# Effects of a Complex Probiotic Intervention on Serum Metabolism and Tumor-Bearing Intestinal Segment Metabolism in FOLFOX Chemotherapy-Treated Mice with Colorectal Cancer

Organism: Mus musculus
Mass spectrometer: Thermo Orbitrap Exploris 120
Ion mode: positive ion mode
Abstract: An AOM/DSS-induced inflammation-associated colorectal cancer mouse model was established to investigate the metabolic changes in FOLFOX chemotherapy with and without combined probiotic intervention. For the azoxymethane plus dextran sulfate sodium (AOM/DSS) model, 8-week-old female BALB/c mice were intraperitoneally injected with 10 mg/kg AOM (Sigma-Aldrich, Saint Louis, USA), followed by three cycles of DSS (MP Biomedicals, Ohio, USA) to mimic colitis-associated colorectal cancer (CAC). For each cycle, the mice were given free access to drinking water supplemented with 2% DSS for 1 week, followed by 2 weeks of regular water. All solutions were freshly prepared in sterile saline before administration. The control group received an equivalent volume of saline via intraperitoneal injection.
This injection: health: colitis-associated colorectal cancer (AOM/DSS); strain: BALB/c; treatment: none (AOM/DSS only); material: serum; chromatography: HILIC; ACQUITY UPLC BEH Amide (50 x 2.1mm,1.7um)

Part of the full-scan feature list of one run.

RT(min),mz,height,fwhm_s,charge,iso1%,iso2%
3.71,133.097,1.7e5,6,-,-,-
3.71,188.035,1.6e5,7,-,-,-
3.71,213.022,1.6e5,5,-,-,-
3.71,172.133,1.4e5,7,-,-,-
3.71,197.140,1.1e5,15,-,-,-
3.71,375.099,1.1e5,5,-,-,-
3.71,207.014,1.0e5,5,-,-,-
3.71,288.088,9.9e4,9,-,-,-
3.71,91.050,9.7e4,12,-,-,-
3.71,273.043,9.6e4,5,-,-,-
3.71,188.103,9.3e4,5,-,-,-
3.71,281.048,8.5e4,9,-,-,-
3.71,167.022,7.6e4,4,-,-,-
3.71,298.187,7.4e4,9,-,-,-
3.71,365.106,7.0e4,5,-,-,-
3.71,276.018,6.9e4,5,-,-,-
3.72,316.176,1.0e6,3,-,-,-
3.72,104.107,8.2e5,21,-,-,-
3.72,190.119,2.8e5,17,-,-,-
3.72,203.114,2.8e5,7,-,-,-
3.72,111.092,1.5e5,16,-,-,-
3.72,228.196,1.3e5,13,-,-,-
3.72,527.143,1.3e5,3,-,-,-
3.72,444.069,1.2e5,4,-,-,-
3.72,106.086,1.1e5,14,-,-,-
3.72,125.071,1.1e5,15,-,-,-
3.72,100.112,8.5e4,16,-,-,-
3.72,96.056,7.8e4,14,-,-,-
3.72,213.123,7.0e4,9,-,-,-
3.72,280.163,6.4e4,15,-,-,-
3.73,448.143,3.3e6,3,1,18,-
3.73,118.086,1.0e6,4,-,-,-
3.73,360.202,9.8e5,3,-,-,-
3.73,132.102,9.5e5,3,-,-,-
3.73,140.002,4.3e5,40,-,-,-
3.73,101.060,3.1e5,3,-,-,-
3.73,421.132,2.0e5,5,-,-,-
3.75,492.669,5.7e5,3,-,-,-
3.75,161.130,4.5e5,3,-,-,-
3.75,533.122,2.1e5,5,-,-,-
3.75,236.993,1.8e5,4,-,-,-
3.76,523.200,2.9e6,3,-,-,-
3.76,705.246,2.8e6,3,1,28,-
3.76,125.000,2.5e6,3,-,-,-
3.76,404.131,2.5e6,3,1,15,-
3.76,384.066,2.1e6,3,1,17,-
3.76,386.120,1.6e6,3,1,22,-
3.76,283.110,1.3e6,3,-,-,-
3.76,261.605,1.2e6,3,-,-,-
3.76,579.683,1.1e6,3,2,47,-
3.76,619.195,1.0e6,3,-,-,-
3.76,240.099,9.9e5,3,-,-,-
3.76,105.110,9.1e5,3,-,-,-
3.76,559.178,8.3e5,3,-,-,-
3.76,522.203,7.9e5,3,-,-,-
3.76,262.604,7.9e5,3,-,-,-
3.76,124.997,7.7e5,3,-,-,-
3.76,71.072,6.8e5,3,-,-,-
3.76,86.097,6.6e5,3,-,-,-
3.76,86.095,6.0e5,3,-,-,-
3.76,385.124,5.9e5,3,-,-,-
3.76,98.984,5.6e5,3,-,-,-
3.76,627.172,4.9e5,3,-,-,-
3.76,98.982,4.2e5,3,-,-,-
3.76,90.034,3.9e5,3,-,-,-
3.76,408.643,3.4e5,3,-,-,-
3.76,71.073,3.2e5,3,-,-,-
3.76,368.109,2.7e5,3,-,-,-
3.76,412.117,2.0e5,3,-,-,-
3.76,658.508,1.6e5,5,-,-,-
3.77,483.187,2.9e6,3,1,20,-
3.77,530.187,2.2e6,3,-,-,-
3.77,521.143,2.1e6,3,-,-,-
3.77,622.173,2.0e6,3,1,21,-
3.77,521.182,1.9e6,3,2,45,-
3.77,501.197,1.8e6,3,1,21,-
3.77,539.156,1.3e6,3,-,-,-
3.77,403.135,7.4e5,3,-,-,-
3.77,426.113,5.9e5,4,-,-,-
3.77,420.100,5.8e5,3,-,-,-
3.77,344.073,5.4e5,3,-,-,-
3.77,383.070,5.1e5,3,-,-,-
3.77,225.100,4.4e5,4,-,-,-
3.77,166.063,2.7e5,3,-,-,-
3.77,167.010,2.4e5,3,-,-,-
3.77,198.974,2.3e5,4,-,-,-
3.77,684.204,2.1e5,6,-,-,-
3.77,70.023,2.1e5,3,-,-,-
3.77,227.081,1.8e5,4,-,-,-
3.77,686.204,1.8e5,5,-,-,-
3.77,570.458,1.7e5,6,-,-,-
3.77,520.510,1.2e5,6,-,-,-
3.78,473.143,1.3e6,3,-,-,-
3.78,491.153,1.3e6,3,-,-,-
3.78,189.123,1.2e6,3,-,-,-
3.78,432.222,7.7e5,6,-,-,-
3.78,509.164,5.2e5,4,-,-,-
3.78,360.125,4.5e5,5,-,-,-
3.78,440.061,3.9e5,5,-,-,-
3.78,365.069,3.9e5,6,-,-,-
3.78,318.077,2.0e5,5,-,-,-
3.79,266.076,1.4e6,3,-,-,-
3.79,188.992,7.1e5,3,-,-,-
3.79,416.117,5.3e5,2,-,-,-
3.79,282.050,5.2e5,4,-,-,-
3.79,184.980,2.4e5,2,-,-,-
3.79,286.151,2.1e5,2,-,-,-
3.79,217.155,1.5e5,3,-,-,-
3.80,84.044,1.5e6,9,1,4,-
3.80,112.087,7.3e5,9,-,-,-
3.80,191.040,7.1e5,8,-,-,-
3.80,106.050,6.1e5,12,-,-,-
3.80,175.108,2.7e5,4,-,-,-
3.80,517.130,2.7e5,3,-,-,-
3.80,430.162,2.5e5,15,-,-,-
3.80,203.150,1.6e5,37,-,-,-
3.80,126.103,1.5e5,17,-,-,-
3.80,76.076,1.3e5,20,-,-,-
3.80,402.099,1.3e5,12,-,-,-
3.80,129.066,1.1e5,13,-,-,-
3.80,173.103,8.5e4,14,-,-,-
3.80,125.082,8.3e4,9,-,-,-
3.80,143.093,7.8e4,5,-,-,-
3.80,110.108,7.0e4,9,-,-,-
3.80,207.014,6.7e4,9,-,-,-
3.80,130.055,6.6e4,7,-,-,-
3.81,248.113,2.3e6,3,-,-,-
3.81,169.058,1.8e6,8,1,5,-
3.81,216.063,1.3e6,3,-,-,-
3.81,225.207,5.0e5,53,-,-,-
3.81,238.045,4.9e5,2,-,-,-
3.81,185.032,4.8e5,9,-,-,-
3.81,359.125,4.6e5,19,-,-,-
3.81,260.027,3.5e5,3,-,-,-
3.81,176.093,2.7e5,2,-,-,-
3.81,172.083,2.2e5,4,-,-,-
3.81,151.048,1.9e5,8,-,-,-
3.81,152.032,1.8e5,6,-,-,-
3.81,477.170,1.6e5,5,-,-,-
3.81,288.088,1.3e5,19,-,-,-
3.81,165.051,1.3e5,85,-,-,-
3.81,365.106,1.2e5,5,-,-,-
3.81,175.144,1.2e5,19,-,-,-
3.81,190.098,1.0e5,20,-,-,-
3.81,246.134,1.0e5,59,-,-,-
3.81,188.082,9.6e4,13,-,-,-
3.81,85.132,9.6e4,17,-,-,-
3.81,85.076,9.5e4,19,-,-,-
3.81,198.124,9.0e4,96,-,-,-
3.81,163.116,8.9e4,11,-,-,-
3.81,92.037,8.6e4,47,-,-,-
3.81,98.975,7.9e4,19,-,-,-
3.81,171.089,6.5e4,12,-,-,-
3.83,133.061,4.9e5,15,-,-,-
3.83,332.171,3.8e5,3,-,-,-
3.83,113.082,2.2e5,25,-,-,-
3.83,181.028,1.8e5,66,-,-,-
3.83,459.288,1.6e5,5,2,43,-
3.83,147.070,1.4e5,6,-,-,-
3.83,215.139,1.3e5,3,-,-,-
3.83,188.176,1.2e5,19,-,-,-
3.83,211.144,9.6e4,4,-,-,-
3.83,205.086,9.4e4,18,-,-,-
3.83,198.112,7.8e4,5,-,-,-
3.83,188.035,6.4e4,7,-,-,-
3.84,87.055,1.5e5,63,-,-,-
3.84,98.071,1.3e5,47,-,-,-
3.84,388.118,1.1e5,6,-,-,-
3.84,141.077,1.1e5,19,-,-,-
3.84,177.025,7.8e4,15,-,-,-
3.84,190.107,7.7e4,5,-,-,-
3.84,141.066,7.5e4,50,-,-,-
3.84,158.092,6.5e4,12,-,-,-
3.85,220.067,6.2e5,8,1,5,-
3.85,288.144,3.5e5,2,-,-,-
3.85,113.071,2.9e5,9,-,-,-
3.85,115.087,2.0e5,19,-,-,-
3.85,236.041,1.0e5,10,-,-,-
3.85,177.100,9.8e4,6,-,-,-
3.85,165.066,8.6e4,43,-,-,-
3.85,181.058,7.6e4,7,-,-,-
3.85,199.082,6.9e4,7,-,-,-
3.87,214.059,1.8e6,6,1,6,6
3.87,139.062,1.0e5,34,-,-,-
3.87,373.181,7.9e4,6,-,-,-
3.87,155.043,6.5e4,12,-,-,-
3.88,175.071,2.6e6,4,1,7,-
3.88,148.061,2.5e6,5,1,6,-
3.88,136.064,4.7e5,4,-,-,-
3.88,383.204,3.5e5,6,1,18,-
3.88,89.055,2.6e5,5,-,-,-
3.88,676.830,2.0e5,3,-,-,-
3.88,198.038,1.7e5,4,-,-,-
3.88,375.099,1.6e5,19,-,-,-
3.88,107.065,1.3e5,5,-,-,-
3.88,192.024,1.1e5,4,-,-,-
3.88,91.050,1.1e5,19,-,-,-
3.88,229.129,9.6e4,9,-,-,-
3.88,153.071,7.6e4,4,-,-,-
3.88,157.061,7.3e4,7,-,-,-
